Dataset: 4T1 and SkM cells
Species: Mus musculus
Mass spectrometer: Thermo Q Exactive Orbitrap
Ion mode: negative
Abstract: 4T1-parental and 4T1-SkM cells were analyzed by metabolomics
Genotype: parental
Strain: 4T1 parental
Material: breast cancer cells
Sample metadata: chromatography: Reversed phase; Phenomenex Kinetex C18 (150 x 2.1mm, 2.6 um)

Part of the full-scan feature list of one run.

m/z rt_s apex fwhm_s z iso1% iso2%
90.008 174 3.7e4 2 - - -
116.024 174 1.7e4 2 - - -
93.008 174 1.4e4 3 - - -
120.019 174 1.4e4 7 - - -
117.019 174 1.3e4 3 - - -
65.013 174 1.1e4 4 - - -
124.014 174 9.0e3 2 - - -
94.003 174 6.2e3 4 - - -
323.220 174 5.4e4 2 1 22 -
495.318 174 1.5e4 2 1 28 -
212.005 174 3.6e3 12 - - -
417.341 175 8.6e4 33 1 27 3
511.473 175 5.1e4 2 - - -
313.192 175 4.3e4 2 1 18 34
337.236 175 3.6e4 3 1 22 -
729.626 175 3.5e4 2 1 52 20
315.254 175 2.2e4 2 - - -
291.210 175 1.7e4 2 - - -
110.035 175 1.1e4 6 - - -
561.438 175 1.0e4 2 1 30 -
242.176 175 8.4e3 6 - - -
293.206 175 5.5e3 2 - - -
807.603 175 3.3e3 2 - - -
87.044 175 3.1e3 17 - - -
557.497 175 2.7e3 6 - - -
116.070 175 4.3e3 6 - - -
583.513 175 3.5e3 3 - - -
171.047 175 3.4e3 12 - - -
442.265 175 2.6e3 4 - - -
116.893 175 2.5e3 4 - - -
118.931 176 2.7e4 3 - - -
93.008 176 1.0e4 3 - - -
349.236 176 9.4e3 2 - - -
125.899 176 8.1e3 5 - - -
526.294 176 5.9e3 7 - - -
317.225 176 5.7e3 2 - - -
341.205 176 3.8e3 2 - - -
611.544 177 6.2e4 3 1 43 -
327.254 177 1.8e4 3 - - -
377.237 177 1.3e4 3 - - -
363.250 177 5.6e3 7 - - -
548.425 177 3.2e3 5 - - -
571.326 177 4.1e3 9 - - -
822.577 177 3.0e3 9 - - -
215.051 177 2.8e3 15 - - -
99.924 178 1.1e4 4 - - -
160.942 178 2.4e3 6 - - -
107.035 178 6.7e4 3 - - -
131.035 178 5.7e4 2 - - -
145.051 178 4.3e4 3 - - -
107.043 178 3.9e4 2 - - -
134.035 178 1.6e4 3 - - -
93.008 178 1.2e4 2 - - -
124.014 178 8.3e3 3 - - -
185.082 178 5.1e3 5 - - -
539.327 178 4.7e3 9 - - -
99.007 178 3.6e3 13 - - -
110.991 178 3.0e3 4 - - -
115.014 178 2.4e3 7 - - -
108.995 179 8.2e4 5 - - -
92.024 179 4.2e4 1 - - -
163.062 179 1.4e4 3 - - -
107.024 179 1.1e4 4 - - -
144.991 179 5.5e3 5 - - -
378.304 179 5.3e3 13 - - -
294.982 179 4.1e3 5 - - -
156.056 179 3.2e3 3 - - -
72.992 179 3.2e3 7 - - -
405.304 179 2.7e3 6 - - -
246.122 179 1.0e4 5 - - -
353.306 179 4.4e3 2 - - -
184.937 179 4.3e3 23 - - -
172.097 179 3.8e3 24 - - -
78.917 179 3.6e3 6 - - -
112.039 179 2.5e3 4 - - -
266.152 180 3.8e3 29 - - -
138.940 180 2.7e3 6 - - -
487.418 180 2.5e3 7 - - -
515.281 180 2.0e3 4 - - -
417.322 180 1.5e4 2 - - -
307.264 180 1.3e4 4 1 16 -
393.277 180 1.1e4 2 - - -
403.307 180 9.4e3 2 - - -
362.283 180 3.1e3 6 - - -
535.351 180 3.1e3 6 - - -
389.521 180 2.6e3 8 - - -
108.055 181 3.5e3 4 - - -
157.005 181 2.9e3 4 - - -
570.331 181 2.4e3 9 - - -
551.362 181 2.3e3 7 - - -
201.957 181 2.2e3 4 - - -
92.024 181 5.3e4 2 - - -
90.008 181 3.9e4 2 - - -
120.019 181 2.0e4 2 - - -
108.019 181 1.7e4 5 - - -
93.008 181 1.5e4 2 - - -
65.013 181 1.4e4 2 - - -
117.019 181 1.2e4 2 - - -
89.013 181 6.9e3 6 - - -
225.186 181 1.8e3 3 - - -
